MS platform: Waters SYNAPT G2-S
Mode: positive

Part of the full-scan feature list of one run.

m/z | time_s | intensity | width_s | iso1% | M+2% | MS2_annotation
845.693 | 962 | 1.3e4 | 29 | 55 | 24 |
551.501 | 962 | 7.8e3 | 37 | 39 | 11 |
429.087 | 962 | 7.1e3 | 140 | 44 | - |
537.485 | 962 | 5.6e3 | 37 | 28 | - |
577.517 | 962 | 4.7e3 | 29 | 57 | - |
207.033 | 962 | 3.6e3 | 118 | - | - |
668.615 | 962 | 1.9e3 | 62 | - | - |
603.531 | 967 | 3.4e3 | 32 | 40 | - |
565.516 | 967 | 2.7e3 | 33 | 47 | - |
266.999 | 967 | 2.5e3 | 123 | - | - |
505.102 | 967 | 1.3e3 | 20 | - | - |
824.766 | 970 | 8.7e3 | 29 | 53 | 13 |
838.782 | 970 | 4.5e3 | 24 | 47 | - | TG 49:0, C52H100O6 [M+NH4]+
579.532 | 975 | 2.3e3 | 41 | 41 | - |
752.229 | 975 | 1.5e3 | 82 | - | - |
416.036 | 975 | 1.4e3 | 187 | - | - |
505.105 | 990 | 1.3e3 | 136 | - | - |
522.595 | 995 | 1.7e3 | 139 | 38 | - |
209.165 | 995 | 1.5e3 | 78 | - | - |
614.172 | 999 | 1.3e3 | 20 | - | - |
551.630 | 1004 | 4.5e3 | 114 | - | - |
786.600 | 1019 | 1.4e3 | 86 | - | - |
760.218 | 1024 | 3.6e4 | 250 | - | - |
763.215 | 1024 | 2.9e3 | 207 | - | - |
684.201 | 1027 | 5.6e4 | 236 | 60 | - |
242.284 | 1027 | 1.3e3 | 245 | - | - |
758.219 | 1036 | 6.1e4 | 250 | 71 | - |
761.218 | 1036 | 1.7e4 | 241 | - | - |
133.086 | 1036 | 1.8e3 | 224 | - | - |
125.071 | 1036 | 1.5e3 | 188 | - | - |
686.199 | 1041 | 2.6e4 | 241 | 43 | 20 |
614.179 | 1041 | 1.7e3 | 89 | - | - |
308.185 | 1044 | 3.2e3 | 254 | - | - |
307.201 | 1044 | 1.2e3 | 220 | - | - |
762.216 | 1048 | 7.3e3 | 205 | - | - |
689.204 | 1048 | 1.3e3 | 25 | - | - |
664.455 | 1052 | 2.6e3 | 212 | - | - |
837.244 | 1056 | 1.7e3 | 40 | - | - |
837.222 | 1056 | 1.4e3 | 37 | - | - |
613.181 | 1069 | 4.3e3 | 291 | - | - |
371.225 | 1073 | 1.4e3 | 29 | - | - |
536.164 | 1076 | 6.5e3 | 289 | - | - |
538.162 | 1089 | 2.4e3 | 271 | - | - |
124.087 | 1089 | 1.4e3 | 163 | - | - |
327.200 | 1093 | 1.8e3 | 175 | - | - |
614.180 | 1093 | 1.8e3 | 183 | - | - |
149.024 | 1093 | 1.5e3 | 244 | - | - |
214.253 | 1101 | 1.8e3 | 266 | - | - |
237.196 | 1101 | 1.6e3 | 242 | - | - |
227.183 | 1101 | 1.4e3 | 274 | - | - |
399.249 | 1101 | 1.2e3 | 106 | - | - |
503.107 | 1110 | 1.7e3 | 41 | - | - |
296.294 | 1110 | 1.7e3 | 302 | - | - |
294.206 | 1110 | 1.4e3 | 264 | - | - |
779.145 | 1110 | 1.2e3 | 91 | - | - |
752.241 | 1110 | 1.2e3 | 41 | - | - |
612.181 | 1118 | 1.1e4 | 294 | - | - |
324.326 | 1122 | 2.1e3 | 318 | - | - |
388.392 | 1122 | 1.2e3 | 172 | 42 | - |
268.263 | 1126 | 3.1e3 | 306 | - | - |
184.181 | 1130 | 1.7e3 | 91 | - | - |
371.227 | 1133 | 1.6e3 | 183 | - | - |
331.205 | 1142 | 1.4e3 | 25 | - | - |
170.165 | 1150 | 1.5e3 | 91 | - | - |
781.143 | 1150 | 1.4e3 | 114 | - | - |
537.165 | 1155 | 3.2e3 | 303 | - | - |
343.295 | 1159 | 1.6e3 | 273 | - | - |
688.211 | 1167 | 1.2e3 | 20 | - | - |
309.217 | 1170 | 1.3e3 | 200 | - | - |
241.236 | 1175 | 1.5e3 | 254 | - | - |
836.245 | 1224 | 2.4e3 | 29 | - | - |
111.092 | 1228 | 1.3e3 | 131 | - | - |
487.504 | 1244 | 1.3e3 | 102 | - | - |
752.233 | 1261 | 2.8e3 | 229 | 27 | - |
762.207 | 1289 | 1.2e3 | 29 | - | - |
779.155 | 1298 | 1.6e3 | 44 | - | - |
701.402 | 1326 | 1.4e3 | 108 | - | - |
273.167 | 1350 | 1.8e3 | 163 | - | - |
707.134 | 1367 | 1.3e3 | 44 | - | - |
731.126 | 1445 | 1.3e3 | 15 | - | - |
